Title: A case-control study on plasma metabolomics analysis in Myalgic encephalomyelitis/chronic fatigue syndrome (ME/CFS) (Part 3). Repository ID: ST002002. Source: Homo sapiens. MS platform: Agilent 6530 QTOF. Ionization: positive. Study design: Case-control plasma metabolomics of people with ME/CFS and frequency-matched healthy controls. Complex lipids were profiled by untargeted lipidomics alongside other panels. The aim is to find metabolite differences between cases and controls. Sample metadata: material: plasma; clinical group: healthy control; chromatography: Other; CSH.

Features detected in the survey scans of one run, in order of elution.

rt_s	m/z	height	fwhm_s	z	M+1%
261	162.118	2.3e3	3	-	-
261	447.346	3.4e3	17	-	-
261	302.140	3.1e3	3	-	-
261	381.283	2.5e3	4	-	-
261	835.533	2.4e3	4	1	80
262	575.500	7.2e3	4	1	56
262	435.321	5.8e3	22	-	-
262	704.523	4.5e3	2	-	-
262	195.121	6.7e3	12	-	-
262	230.141	5.1e3	8	-	-
262	462.145	4.5e3	4	-	-
262	677.559	3.8e3	5	1	52
262	166.100	3.6e3	28	-	-
262	413.269	3.2e3	7	-	-
262	751.557	2.4e3	3	-	-
263	250.987	3.5e3	17	-	-
263	524.882	2.3e3	3	-	-
263	427.376	2.4e3	15	-	-
264	727.573	5.4e3	7	-	-
264	151.094	3.7e3	7	-	-
264	269.251	3.1e3	15	-	-
264	200.079	2.8e3	2	-	-
264	239.148	2.8e3	4	-	-
264	764.571	2.3e3	5	-	-
264	159.028	2.3e3	3	-	-
266	774.563	6.8e3	5	-	-
266	544.923	2.6e3	37	-	-
266	728.576	3.7e3	9	-	-
267	592.944	2.4e3	14	-	-
267	237.171	2.3e3	5	-	-
268	711.537	3.7e3	5	1	41
268	753.535	3.6e3	6	-	-
268	214.089	2.9e3	11	-	-
268	795.516	2.5e3	4	-	-
268	814.425	4.3e3	5	1	63
268	200.078	3.0e3	3	-	-
268	721.582	2.9e3	5	-	-
268	752.525	2.5e3	3	-	-
269	196.864	2.9e3	13	-	-
269	618.512	4.9e3	9	1	43
269	855.407	3.1e3	4	1	44
269	576.489	2.5e3	2	-	-
270	242.223	3.1e3	11	-	-
270	632.529	3.7e3	4	-	-
270	162.114	3.1e3	3	-	-
270	151.097	3.0e3	8	-	-
271	230.138	5.0e3	8	-	-
271	560.950	2.8e3	33	-	-
271	436.324	2.6e3	6	-	-
271	531.407	5.4e3	7	-	-
272	240.227	8.8e3	27	-	-
272	219.205	3.3e3	21	-	-
272	592.951	2.7e3	9	-	-
272	792.554	1.0e4	5	1	51
272	214.193	7.7e3	64	-	-
272	565.422	2.7e3	5	-	-
273	303.305	3.8e3	5	-	-
273	881.417	3.1e3	9	-	-
273	778.555	3.0e3	5	-	-
273	883.421	2.5e3	3	-	-
273	323.192	2.4e3	3	-	-
273	570.443	3.2e3	7	-	-
273	635.506	2.8e3	5	-	-
273	545.927	2.6e3	19	-	-
274	715.573	6.7e3	6	-	-
274	591.435	2.6e3	4	-	-
274	764.574	2.4e3	7	-	-
274	381.283	2.3e3	12	-	-
274	199.173	2.3e3	6	-	-
274	905.418	7.0e3	5	1	61
274	200.073	3.7e3	12	-	-
274	931.436	3.6e3	6	-	-
274	350.252	3.1e3	12	-	-
274	591.444	2.7e3	4	1	54
274	480.394	2.3e3	12	-	-
275	802.535	7.4e3	5	1	57
275	719.565	6.3e3	5	1	36
275	1282.361	6.1e3	5	1	77
275	564.430	6.1e3	5	-	-
275	634.505	5.6e3	8	-	-
275	648.522	5.2e3	7	1	40
275	886.511	3.7e3	5	-	-
275	430.378	3.5e3	7	-	-
275	352.249	3.2e3	5	-	-
275	828.556	3.1e3	4	1	53
275	1285.366	3.1e3	5	-	-
275	1310.380	2.5e3	4	-	-
275	256.820	2.4e3	20	-	-
275	860.498	2.8e3	5	-	-
275	924.013	2.8e3	10	-	-
276	138.126	4.0e3	17	-	-
276	908.420	3.3e3	5	1	64
276	430.374	2.8e3	12	-	-
276	197.176	5.9e3	49	-	-
276	205.189	4.5e3	21	-	-
276	809.575	4.2e3	6	-	-
276	850.250	3.6e3	4	1	84
276	933.431	2.9e3	6	1	59
277	242.120	4.5e3	7	-	-
277	302.146	3.8e3	14	-	-
277	254.241	2.6e3	11	-	-
277	429.371	5.9e3	16	-	-
277	258.100	3.5e3	5	-	-
278	300.147	6.8e3	7	-	-
278	445.368	3.8e3	9	-	-
278	464.380	3.3e3	5	-	-
278	883.416	2.8e3	7	-	-
278	267.254	5.2e3	57	-	-
278	153.137	3.5e3	12	-	-
279	907.426	8.7e3	10	1	63
279	195.122	6.4e3	59	-	-
279	514.497	3.5e3	12	-	-
279	480.394	3.5e3	5	-	-
279	426.199	3.4e3	9	-	-
279	881.428	3.4e3	6	-	-
279	911.435	2.3e3	2	-	-
280	804.550	1.0e4	5	-	-
280	1284.378	6.6e3	5	1	75
280	440.215	3.9e3	23	-	-
280	612.554	3.8e3	5	-	-
280	888.532	2.6e3	3	1	69
280	862.511	4.1e3	5	1	46
281	228.208	7.6e3	32	-	-
281	805.556	5.1e3	4	-	-
281	427.375	4.6e3	8	-	-
281	136.066	3.3e3	11	-	-
281	883.572	2.8e3	4	1	56
282	200.077	4.1e3	16	-	-
282	428.373	3.8e3	3	-	-
282	910.437	3.2e3	6	-	-
282	166.098	3.2e3	9	-	-
282	1287.380	2.9e3	4	-	-
282	528.497	2.8e3	9	-	-
282	606.977	2.6e3	5	-	-
282	238.206	2.4e3	2	-	-
283	166.103	3.5e3	7	-	-
283	788.624	3.0e3	4	-	-
283	199.170	2.7e3	3	-	-
283	162.117	2.6e3	8	-	-
283	323.193	2.5e3	7	-	-
283	828.444	7.2e3	3	1	53
283	888.404	3.8e3	3	1	35
283	540.496	3.3e3	4	-	-
283	788.610	3.2e3	4	-	-
283	886.397	2.9e3	2	1	68
284	1205.383	6.2e3	4	-	-
284	840.620	4.3e3	3	-	-
284	841.613	3.3e3	5	1	48
284	269.250	2.4e3	4	-	-
284	816.600	2.3e3	4	-	-
284	302.143	2.3e3	4	-	-
284	206.090	3.7e3	2	-	-
284	352.257	2.8e3	5	-	-
284	901.432	2.6e3	3	-	-
284	381.289	2.5e3	5	-	-
284	730.553	2.3e3	6	-	-
285	728.578	3.0e3	3	-	-
285	748.049	2.7e3	4	-	-
285	835.586	2.5e3	3	-	-
285	759.560	2.3e3	6	-	-
285	380.279	9.6e3	19	-	-
285	1459.115	8.3e3	3	1	79
285	343.284	8.1e3	4	-	-
285	1447.116	8.0e3	3	1	91
285	767.551	5.7e3	5	-	-
285	1207.385	5.6e3	3	-	-
285	1428.121	5.0e3	4	1	84
285	614.408	4.6e3	18	1	59
285	841.474	3.8e3	5	1	81
285	1017.834	3.8e3	5	1	96
285	1206.388	3.7e3	3	-	-
285	1488.121	3.0e3	3	1	58
285	754.539	2.9e3	4	-	-
285	936.493	2.7e3	3	2	108
286	178.121	4.5e3	28	-	-
286	1470.115	4.2e3	4	1	121
286	533.903	3.9e3	27	-	-
286	606.972	3.5e3	31	-	-
286	778.545	3.0e3	9	-	-
286	786.536	3.0e3	4	-	-
286	308.205	2.8e3	8	-	-
286	352.250	3.7e3	8	-	-
286	741.537	2.6e3	6	-	-
286	242.126	2.5e3	4	-	-
287	1550.113	9.6e3	4	1	113
287	135.083	5.3e3	4	-	-
287	272.263	3.3e3	11	-	-
287	1562.111	7.0e3	5	1	108
287	1573.108	6.7e3	3	1	83
287	300.148	6.6e3	6	-	-
287	1531.109	5.7e3	2	-	-
287	926.574	5.1e3	5	1	74
287	343.786	4.9e3	4	-	-
287	923.654	4.6e3	4	1	43
287	1308.381	4.4e3	6	1	72
287	884.602	3.7e3	6	-	-
288	1635.098	7.4e3	3	-	-
288	1676.092	6.6e3	3	1	91
288	559.948	4.5e3	80	-	-
288	1180.328	3.3e3	3	-	-
